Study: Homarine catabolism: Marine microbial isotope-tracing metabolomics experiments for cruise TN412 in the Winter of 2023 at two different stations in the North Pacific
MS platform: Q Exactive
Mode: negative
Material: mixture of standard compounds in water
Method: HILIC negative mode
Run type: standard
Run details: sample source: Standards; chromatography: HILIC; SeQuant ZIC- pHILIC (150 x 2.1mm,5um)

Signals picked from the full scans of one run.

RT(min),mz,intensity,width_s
21.04,202.073,2.1e5,10
21.04,144.056,2.1e5,10
21.04,173.046,2.0e5,9
21.04,172.062,1.7e5,13
21.04,134.071,1.6e5,10
21.04,98.035,1.5e5,16
21.04,138.030,1.4e5,11
21.04,190.073,1.3e5,11
21.04,79.029,1.3e5,11
21.04,191.057,1.2e5,11
21.04,164.082,1.2e5,12
21.04,84.027,1.2e5,13
21.04,165.077,1.1e5,9
21.04,73.016,1.1e5,18
21.04,147.030,9.8e4,19
21.04,203.094,9.0e4,12
21.04,200.094,8.7e4,11
21.04,97.003,8.3e4,10
21.04,159.030,8.2e4,14
21.04,199.062,7.2e4,15
21.04,211.074,6.9e4,10
21.04,165.041,6.8e4,17
21.04,176.082,6.8e4,22
21.04,220.084,6.7e4,6
21.04,112.051,6.0e4,13
21.04,116.034,5.9e4,14
21.04,96.019,5.8e4,8
21.04,189.042,5.7e4,15
21.04,127.014,5.6e4,6
21.04,226.074,5.3e4,11
21.04,156.041,5.0e4,18
21.04,139.062,4.9e4,7
21.06,125.035,4.4e5,9
21.06,138.066,3.4e5,10
21.06,69.008,2.8e5,10
21.06,108.056,1.8e5,8
21.06,135.030,1.4e5,15
21.06,160.062,1.3e5,13
21.06,94.004,1.3e5,11
21.06,178.062,1.3e5,13
21.06,76.003,1.2e5,6
21.06,133.059,1.2e5,14
21.06,188.057,1.1e5,10
21.06,185.083,1.1e5,11
21.06,117.020,1.1e5,10
21.06,126.030,1.0e5,11
21.06,151.062,9.7e4,12
21.06,132.019,9.4e4,12
21.06,183.067,9.0e4,17
21.06,177.041,9.0e4,10
21.06,85.040,8.8e4,6
21.06,147.056,8.4e4,14
21.06,174.078,8.2e4,19
21.06,115.014,8.0e4,12
21.06,168.041,7.2e4,24
21.06,125.071,7.0e4,16
21.06,180.077,6.7e4,8
21.06,123.030,6.5e4,16
21.06,85.003,6.3e4,10
21.06,80.024,6.3e4,10
21.06,246.100,6.2e4,7
21.06,217.073,6.2e4,9
21.06,153.030,6.2e4,9
21.06,84.044,5.9e4,11
21.06,164.065,5.9e4,10
21.06,135.038,5.7e4,12
21.06,141.066,5.7e4,13
21.06,146.046,5.4e4,9
21.06,149.082,4.9e4,12
21.06,124.014,4.8e4,7
21.07,92.025,2.9e5,4
21.09,176.057,8.5e4,13
21.09,204.089,8.2e4,15
21.09,137.054,7.5e4,11
21.09,162.030,7.3e4,15
21.09,93.028,6.9e4,13
21.09,61.004,5.9e4,17
21.09,219.088,5.6e4,10
21.09,99.055,5.2e4,18
21.11,186.078,2.4e5,11
21.11,89.013,2.1e5,16
21.11,139.050,1.7e5,12
21.11,201.078,1.3e5,11
21.11,158.046,1.2e5,12
21.11,137.046,1.2e5,12
21.11,158.072,8.3e4,16
21.11,108.044,8.1e4,12
21.11,155.036,8.0e4,13
21.11,61.027,7.4e4,43
21.11,228.089,7.3e4,32
21.11,96.044,6.1e4,17
21.11,132.039,5.6e4,10
21.11,199.073,5.0e4,22
21.12,94.993,1.3e5,7
21.14,101.023,5.1e5,46
21.20,272.924,5.3e4,27
21.21,348.882,4.9e4,11
21.24,61.017,2.0e5,6
21.24,158.963,5.0e4,11
21.28,61.002,1.8e5,6
